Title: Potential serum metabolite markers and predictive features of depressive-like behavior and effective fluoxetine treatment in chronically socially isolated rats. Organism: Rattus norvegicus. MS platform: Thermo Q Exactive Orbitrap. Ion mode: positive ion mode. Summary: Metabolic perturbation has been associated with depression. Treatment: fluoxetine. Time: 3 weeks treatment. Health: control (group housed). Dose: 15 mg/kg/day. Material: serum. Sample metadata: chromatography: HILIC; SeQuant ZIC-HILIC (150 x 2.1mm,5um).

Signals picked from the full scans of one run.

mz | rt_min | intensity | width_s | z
183.068 | 4.66 | 5.3e4 | 20 | -
83.080 | 4.66 | 5.0e4 | 37 | -
169.076 | 4.66 | 4.2e4 | 30 | -
338.231 | 4.66 | 4.1e4 | 17 | -
364.095 | 4.66 | 4.1e4 | 17 | -
378.078 | 4.66 | 4.1e4 | 23 | -
117.057 | 4.66 | 3.9e4 | 27 | -
116.049 | 4.66 | 3.8e4 | 13 | -
265.096 | 4.66 | 3.2e4 | 13 | -
369.352 | 4.66 | 2.7e4 | 76 | -
406.351 | 4.71 | 3.5e5 | 17 | 1
461.078 | 4.71 | 1.6e5 | 23 | 1
135.057 | 4.71 | 1.1e5 | 10 | -
281.094 | 4.71 | 3.8e4 | 23 | -
251.032 | 4.71 | 3.8e4 | 17 | -
330.165 | 4.71 | 3.6e4 | 17 | -
97.039 | 4.71 | 2.0e4 | 67 | -
306.263 | 4.77 | 3.7e5 | 17 | 1
136.039 | 4.77 | 2.6e5 | 23 | -
182.154 | 4.77 | 2.2e5 | 17 | 1
297.101 | 4.77 | 1.9e5 | 23 | -
134.056 | 4.77 | 1.6e5 | 13 | -
209.072 | 4.77 | 1.4e5 | 20 | 1
154.049 | 4.77 | 1.4e5 | 13 | -
131.045 | 4.77 | 1.0e5 | 17 | -
234.006 | 4.77 | 1.0e5 | 23 | -
331.212 | 4.77 | 5.1e4 | 23 | -
369.085 | 4.77 | 4.8e4 | 13 | -
253.024 | 4.77 | 4.2e4 | 30 | -
215.995 | 4.77 | 3.9e4 | 13 | -
447.382 | 4.77 | 3.8e4 | 43 | -
194.092 | 4.77 | 3.2e4 | 23 | -
144.982 | 4.82 | 1.3e6 | 33 | -
121.039 | 4.82 | 4.4e5 | 17 | -
184.096 | 4.82 | 1.7e5 | 20 | -
61.041 | 4.82 | 1.4e5 | 23 | -
140.047 | 4.82 | 7.2e4 | 13 | -
156.042 | 4.82 | 5.0e4 | 27 | -
372.346 | 4.82 | 4.1e4 | 13 | -
71.013 | 4.82 | 4.1e4 | 93 | -
134.071 | 4.82 | 2.3e4 | 36 | -
175.131 | 4.82 | 2.0e4 | 73 | -
137.045 | 4.88 | 2.9e5 | 17 | -
191.081 | 4.88 | 1.3e5 | 13 | -
125.107 | 4.88 | 8.0e4 | 40 | -
176.164 | 4.88 | 7.0e4 | 17 | -
345.122 | 4.88 | 5.4e4 | 23 | -
199.144 | 4.88 | 4.8e4 | 20 | -
159.124 | 4.88 | 2.8e4 | 50 | -
95.056 | 4.88 | 2.1e4 | 20 | -
225.123 | 4.93 | 5.2e5 | 16 | 1
280.153 | 4.93 | 3.2e5 | 13 | -
243.133 | 4.93 | 2.1e5 | 16 | -
308.117 | 4.93 | 1.2e5 | 17 | -
301.139 | 4.93 | 7.3e4 | 16 | -
378.320 | 4.93 | 5.2e4 | 16 | -
279.097 | 4.93 | 4.6e4 | 20 | -
252.195 | 4.93 | 4.3e4 | 13 | -
276.097 | 4.93 | 4.0e4 | 20 | -
531.308 | 4.93 | 3.4e4 | 16 | -
172.133 | 4.93 | 2.4e4 | 20 | -
140.070 | 4.93 | 1.9e4 | 43 | -
219.174 | 4.99 | 1.0e6 | 16 | 1
144.138 | 4.99 | 9.9e5 | 13 | 1
116.070 | 4.99 | 6.3e5 | 30 | -
194.066 | 4.99 | 4.7e5 | 20 | 1
177.039 | 4.99 | 4.6e5 | 23 | 1
291.048 | 4.99 | 1.6e5 | 20 | -
325.084 | 4.99 | 1.4e5 | 23 | 1
129.018 | 4.99 | 1.2e5 | 20 | -
199.021 | 4.99 | 1.0e5 | 16 | -
585.270 | 4.99 | 4.9e4 | 16 | -
95.013 | 4.99 | 4.5e4 | 16 | -
347.066 | 4.99 | 3.8e4 | 16 | -
308.169 | 4.99 | 3.3e4 | 23 | -
203.143 | 4.99 | 3.1e4 | 13 | -
274.022 | 4.99 | 3.1e4 | 16 | -
288.253 | 4.99 | 3.0e4 | 40 | -
111.007 | 4.99 | 2.8e4 | 16 | -
423.274 | 4.99 | 2.6e4 | 26 | -
204.138 | 5.04 | 9.0e5 | 16 | 1
173.096 | 5.04 | 1.9e5 | 16 | -
340.251 | 5.04 | 1.3e5 | 16 | -
238.110 | 5.04 | 9.2e4 | 36 | -
265.110 | 5.04 | 7.8e4 | 13 | -
250.038 | 5.04 | 6.1e4 | 23 | -
141.018 | 5.04 | 4.4e4 | 23 | -
564.063 | 5.04 | 4.3e4 | 16 | -
572.342 | 5.04 | 3.3e4 | 20 | -
240.195 | 5.04 | 3.1e4 | 20 | -
296.004 | 5.04 | 2.1e4 | 16 | -
484.204 | 5.10 | 9.2e5 | 16 | 1
134.096 | 5.10 | 7.8e5 | 13 | 1
156.138 | 5.10 | 1.2e5 | 20 | -
569.140 | 5.10 | 1.1e5 | 13 | -
620.202 | 5.10 | 8.3e4 | 13 | -
74.030 | 5.10 | 3.9e4 | 13 | -
113.023 | 5.10 | 3.3e4 | 16 | -
145.101 | 5.10 | 3.2e4 | 16 | -
150.091 | 5.10 | 2.8e4 | 16 | -
171.121 | 5.10 | 2.6e4 | 57 | -
79.990 | 5.10 | 2.1e4 | 43 | -
542.246 | 5.15 | 5.6e5 | 13 | 1
214.180 | 5.15 | 2.0e5 | 16 | -
537.133 | 5.15 | 6.0e4 | 13 | -
186.149 | 5.15 | 3.9e4 | 20 | -
450.378 | 5.15 | 3.7e4 | 13 | -
269.149 | 5.15 | 3.2e4 | 33 | -
285.289 | 5.15 | 2.7e4 | 23 | -
189.080 | 5.15 | 2.4e4 | 50 | -
496.414 | 5.15 | 2.0e4 | 13 | -
219.112 | 5.15 | 1.8e4 | 36 | -
211.069 | 5.21 | 1.0e6 | 23 | 1
171.076 | 5.21 | 4.1e5 | 23 | 1
172.060 | 5.21 | 2.7e5 | 23 | 1
137.107 | 5.21 | 2.5e5 | 26 | -
129.066 | 5.21 | 2.3e5 | 20 | -
187.107 | 5.21 | 1.8e5 | 23 | -
267.097 | 5.21 | 1.5e5 | 16 | -
120.044 | 5.21 | 1.3e5 | 16 | -
247.092 | 5.21 | 1.2e5 | 20 | -
350.289 | 5.21 | 7.0e4 | 13 | -
170.081 | 5.21 | 6.0e4 | 23 | -
115.050 | 5.21 | 5.8e4 | 16 | -
147.076 | 5.21 | 4.7e4 | 23 | -
269.074 | 5.21 | 4.3e4 | 20 | -
190.107 | 5.21 | 4.3e4 | 16 | -
143.081 | 5.21 | 3.7e4 | 20 | -
114.128 | 5.21 | 2.7e4 | 26 | -
149.107 | 5.21 | 2.5e4 | 33 | -
247.128 | 5.26 | 1.1e6 | 20 | 1
269.110 | 5.26 | 4.8e5 | 20 | 1
169.097 | 5.26 | 6.4e4 | 20 | -
148.112 | 5.26 | 5.3e4 | 20 | -
227.043 | 5.26 | 3.5e4 | 16 | -
102.037 | 5.26 | 3.4e4 | 83 | -
124.112 | 5.32 | 4.3e5 | 20 | 1
253.118 | 5.32 | 3.7e5 | 23 | 1
560.430 | 5.32 | 2.2e5 | 20 | 1
271.128 | 5.32 | 1.8e5 | 23 | 1
138.091 | 5.32 | 1.5e5 | 40 | -
399.126 | 5.32 | 1.4e5 | 16 | -
188.128 | 5.32 | 1.2e5 | 20 | -
238.111 | 5.32 | 6.4e4 | 53 | -
131.016 | 5.32 | 6.2e4 | 37 | -
124.075 | 5.32 | 5.5e4 | 153 | -
395.144 | 5.32 | 5.0e4 | 26 | -
220.100 | 5.32 | 5.0e4 | 23 | -
132.011 | 5.32 | 4.5e4 | 53 | -
142.086 | 5.32 | 3.9e4 | 50 | -
182.081 | 5.32 | 3.3e4 | 30 | -
359.159 | 5.32 | 3.0e4 | 20 | -
285.084 | 5.32 | 2.9e4 | 16 | -
222.097 | 5.32 | 2.9e4 | 66 | -
174.076 | 5.32 | 2.6e4 | 47 | -
206.084 | 5.37 | 3.5e5 | 40 | 1
156.065 | 5.37 | 5.8e4 | 16 | -
151.096 | 5.37 | 4.2e4 | 120 | -
188.092 | 5.37 | 3.3e4 | 30 | -
338.341 | 5.37 | 3.3e4 | 100 | -
154.045 | 5.37 | 2.9e4 | 83 | -
205.050 | 5.37 | 2.9e4 | 13 | -
202.082 | 5.37 | 2.9e4 | 20 | -
296.043 | 5.37 | 2.8e4 | 13 | -
183.068 | 5.43 | 5.7e5 | 17 | 1
158.117 | 5.43 | 2.3e5 | 17 | -
512.467 | 5.43 | 1.9e5 | 17 | 1
254.110 | 5.43 | 1.7e5 | 20 | -
196.169 | 5.43 | 1.4e5 | 20 | -
165.058 | 5.43 | 5.3e4 | 13 | -
185.055 | 5.43 | 5.2e4 | 33 | -
160.133 | 5.43 | 5.2e4 | 17 | -
306.100 | 5.43 | 4.6e4 | 23 | -
100.039 | 5.43 | 4.4e4 | 213 | -
234.206 | 5.43 | 4.1e4 | 17 | -
178.050 | 5.43 | 3.8e4 | 13 | -
318.227 | 5.43 | 3.3e4 | 20 | -
230.011 | 5.43 | 3.0e4 | 20 | -
230.045 | 5.43 | 3.0e4 | 27 | -
156.102 | 5.43 | 1.8e4 | 16 | -
215.102 | 5.48 | 7.1e5 | 17 | 1
281.106 | 5.48 | 5.6e5 | 20 | 1
98.060 | 5.48 | 3.1e5 | 80 | -
208.064 | 5.48 | 1.8e5 | 27 | -
267.058 | 5.48 | 1.4e5 | 17 | -
394.170 | 5.48 | 1.4e5 | 17 | -
510.451 | 5.48 | 1.3e5 | 13 | 1
142.122 | 5.48 | 1.0e5 | 23 | -
162.076 | 5.48 | 7.9e4 | 34 | -
210.091 | 5.48 | 7.8e4 | 40 | -
262.103 | 5.48 | 7.4e4 | 17 | -
191.045 | 5.48 | 6.1e4 | 20 | -
293.112 | 5.48 | 5.8e4 | 13 | -
582.289 | 5.48 | 4.8e4 | 17 | -
511.127 | 5.48 | 4.3e4 | 13 | -
258.206 | 5.48 | 4.3e4 | 20 | -
290.123 | 5.48 | 4.3e4 | 34 | -
550.392 | 5.48 | 4.0e4 | 20 | -
268.970 | 5.48 | 3.9e4 | 13 | -
223.144 | 5.48 | 3.7e4 | 23 | -
